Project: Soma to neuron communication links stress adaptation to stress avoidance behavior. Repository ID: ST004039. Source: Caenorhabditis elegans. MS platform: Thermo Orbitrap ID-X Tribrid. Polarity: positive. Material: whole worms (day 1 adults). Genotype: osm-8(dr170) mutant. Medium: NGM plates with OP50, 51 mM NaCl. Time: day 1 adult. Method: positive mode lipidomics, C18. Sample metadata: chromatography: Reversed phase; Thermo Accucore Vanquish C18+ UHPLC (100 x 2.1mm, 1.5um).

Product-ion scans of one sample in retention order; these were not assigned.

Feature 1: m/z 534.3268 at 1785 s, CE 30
58.4722 [76] 64.0227 [69] 74.0966 [100] 74.4736 [86]
98.2578 [68] 107.3831 [67] 143.4265 [86] 179.5581 [65]
402.1062 [77]

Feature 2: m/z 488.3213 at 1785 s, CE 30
72.0168 [48] 88.1119 [100] 99.0442 [63] 104.7099 [52]
117.7042 [48]

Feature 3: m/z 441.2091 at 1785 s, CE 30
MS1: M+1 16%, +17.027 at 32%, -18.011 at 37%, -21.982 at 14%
67.4372 [100] 90.4184 [91] 350.9707 [90]

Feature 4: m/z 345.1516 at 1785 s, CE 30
67.5288 [94] 68.7420 [85] 97.0645 [86] 142.5107 [87]
209.2628 [100] 332.6373 [86]

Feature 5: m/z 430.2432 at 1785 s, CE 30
88.1120 [100] 123.0812 [50] 172.0442 [42] 203.8627 [47]
235.9800 [41]

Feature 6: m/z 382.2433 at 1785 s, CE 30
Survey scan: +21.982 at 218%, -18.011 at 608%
56.2777 [89] 60.5747 [79] 60.8889 [80] 64.6134 [80]
67.4041 [89] 95.3580 [89] 144.1381 [100] 200.2461 [85]

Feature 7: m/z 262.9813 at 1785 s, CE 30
99.0803 [27] 104.9920 [100] 127.0753 [22] 162.8437 [24]

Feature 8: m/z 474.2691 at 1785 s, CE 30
72.0262 [83] 88.1120 [100] 189.8023 [78] 216.8656 [86]
345.8969 [77]

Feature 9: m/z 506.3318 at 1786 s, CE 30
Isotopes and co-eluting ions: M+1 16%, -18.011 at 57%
53.9099 [37] 88.1119 [100] 97.0644 [50] 102.1277 [38]
123.0803 [46] 208.8516 [40]

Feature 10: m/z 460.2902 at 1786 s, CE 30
56.0817 [46] 59.0606 [66] 88.1121 [100] 102.1271 [52]
119.0855 [63]

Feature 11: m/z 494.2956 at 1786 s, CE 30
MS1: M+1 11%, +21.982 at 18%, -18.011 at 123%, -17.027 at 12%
74.0964 [95] 97.0649 [92] 99.0439 [100] 163.8413 [73]
167.9473 [75]

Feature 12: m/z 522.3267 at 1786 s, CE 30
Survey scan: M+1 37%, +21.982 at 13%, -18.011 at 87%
60.9585 [50] 88.1119 [100] 97.0641 [60] 113.0593 [61]
447.6671 [55]

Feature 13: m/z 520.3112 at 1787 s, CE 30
88.1118 [100] 97.0644 [70] 99.0438 [74] 244.0358 [64]
254.0181 [76] 267.8803 [69] 339.9000 [61] 444.3582 [62]
465.6545 [55]

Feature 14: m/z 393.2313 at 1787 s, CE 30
83.9784 [65] 101.0419 [70] 123.0799 [100] 174.9417 [68]
258.7542 [74] 268.0734 [70]

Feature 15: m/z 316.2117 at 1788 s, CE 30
61.1865 [52] 88.1120 [67] 111.0441 [100] 118.8129 [55]
152.3380 [51] 193.4453 [57] 316.2145 [81]

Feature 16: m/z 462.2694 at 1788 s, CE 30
88.1123 [100] 97.0645 [59] 99.0435 [53] 102.1272 [45]
111.0812 [42] 124.8305 [39]

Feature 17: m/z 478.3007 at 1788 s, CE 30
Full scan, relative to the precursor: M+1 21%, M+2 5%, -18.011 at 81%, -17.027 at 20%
88.1121 [100] 99.9451 [56] 102.1285 [59] 208.8333 [59]

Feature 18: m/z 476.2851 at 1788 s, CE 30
74.0964 [84] 88.1120 [100] 211.7739 [61] 405.0767 [51]

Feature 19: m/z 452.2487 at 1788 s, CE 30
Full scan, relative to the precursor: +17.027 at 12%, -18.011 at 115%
58.4720 [71] 62.8995 [75] 63.4921 [80] 78.2211 [82]
81.3192 [81] 83.6311 [97] 97.2046 [78] 109.7375 [98]
143.1122 [79] 240.5285 [82] 359.7592 [100]

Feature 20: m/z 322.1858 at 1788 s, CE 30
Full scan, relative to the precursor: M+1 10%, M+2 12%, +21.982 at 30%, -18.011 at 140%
72.6544 [100] 79.5435 [94] 181.3584 [92] 207.8988 [90]
228.2804 [91]

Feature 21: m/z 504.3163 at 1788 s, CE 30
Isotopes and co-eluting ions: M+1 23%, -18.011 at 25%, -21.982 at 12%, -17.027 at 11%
63.8861 [46] 71.0094 [48] 72.8948 [44] 88.1118 [100]
123.0800 [91] 216.8352 [50] 237.2205 [50]

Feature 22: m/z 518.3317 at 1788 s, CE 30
64.9954 [55] 88.1123 [100] 102.1279 [80] 232.0783 [58]

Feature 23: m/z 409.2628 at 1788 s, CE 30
58.4504 [86] 113.3997 [95] 166.5091 [85] 281.2259 [100]

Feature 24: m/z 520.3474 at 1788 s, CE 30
77.8793 [55] 88.1119 [82] 97.0648 [100] 123.0802 [72]
276.0018 [56]

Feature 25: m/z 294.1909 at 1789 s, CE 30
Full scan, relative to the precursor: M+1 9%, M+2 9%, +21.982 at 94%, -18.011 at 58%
84.8995 [90] 101.0126 [100] 148.1594 [89] 159.1698 [96]
210.8623 [92] 213.7923 [79]

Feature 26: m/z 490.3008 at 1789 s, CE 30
59.9285 [35] 74.0965 [48] 88.1119 [100] 97.0648 [48]
101.0589 [43] 115.0757 [40] 123.0799 [60] 166.0866 [37]
180.8146 [41]

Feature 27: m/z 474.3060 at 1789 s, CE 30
54.2083 [72] 74.7868 [73] 82.7080 [80] 88.1119 [100]
99.0441 [82] 355.6508 [92] 386.5596 [81]

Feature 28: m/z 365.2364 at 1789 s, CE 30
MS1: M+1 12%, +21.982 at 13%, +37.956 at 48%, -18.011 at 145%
59.0603 [100] 96.8754 [67] 123.0808 [85] 183.8868 [71]

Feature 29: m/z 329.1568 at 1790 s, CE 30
59.4831 [78] 81.3665 [97] 207.2436 [89] 219.2138 [77]
270.5026 [89] 270.5359 [100] 329.1570 [94]

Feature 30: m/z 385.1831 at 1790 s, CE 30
68.9479 [74] 88.1119 [94] 97.0646 [97] 123.0418 [100]
153.8273 [61] 255.1178 [76] 336.1061 [69] 338.8886 [76]
385.1807 [77]

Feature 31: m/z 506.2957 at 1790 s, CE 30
88.1116 [85] 97.0644 [100] 115.0754 [85] 138.1194 [50]
248.8886 [52] 267.7296 [59]

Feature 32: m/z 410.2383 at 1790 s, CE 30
64.0141 [96] 149.9000 [93] 216.0045 [94] 304.2802 [97]
328.3384 [100]

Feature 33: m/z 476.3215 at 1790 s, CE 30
59.0604 [77] 88.1121 [100] 123.0798 [58] 154.8795 [55]
198.9975 [60] 322.1561 [62]

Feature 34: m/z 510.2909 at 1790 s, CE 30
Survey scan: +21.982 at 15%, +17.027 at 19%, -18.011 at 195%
55.1965 [84] 58.9319 [85] 59.2581 [88] 92.8582 [91]
130.7395 [100] 137.4590 [78] 265.1986 [91]

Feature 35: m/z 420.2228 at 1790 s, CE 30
55.0538 [76] 59.0603 [66] 97.0643 [100] 170.9830 [69]

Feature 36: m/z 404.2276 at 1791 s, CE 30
56.9920 [29] 88.1119 [100] 97.0646 [60] 99.0441 [47]
254.8089 [29] 379.1976 [28]

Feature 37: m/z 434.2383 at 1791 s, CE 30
59.0603 [38] 74.0965 [50] 88.1121 [100] 97.0651 [52]
99.0442 [52] 123.0811 [38] 227.0742 [41] 268.7774 [40]

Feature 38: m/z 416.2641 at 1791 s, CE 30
88.1122 [100] 97.0645 [43] 199.2179 [61] 251.7139 [52]

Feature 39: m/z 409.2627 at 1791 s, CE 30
58.7893 [86] 61.7672 [100] 71.1857 [89] 78.4887 [93]
88.1135 [91] 97.0649 [98] 114.7283 [90] 193.1105 [95]

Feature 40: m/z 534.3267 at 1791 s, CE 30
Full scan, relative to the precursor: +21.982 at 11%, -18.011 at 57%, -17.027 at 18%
74.0967 [95] 88.1116 [97] 123.0803 [100] 348.8903 [95]
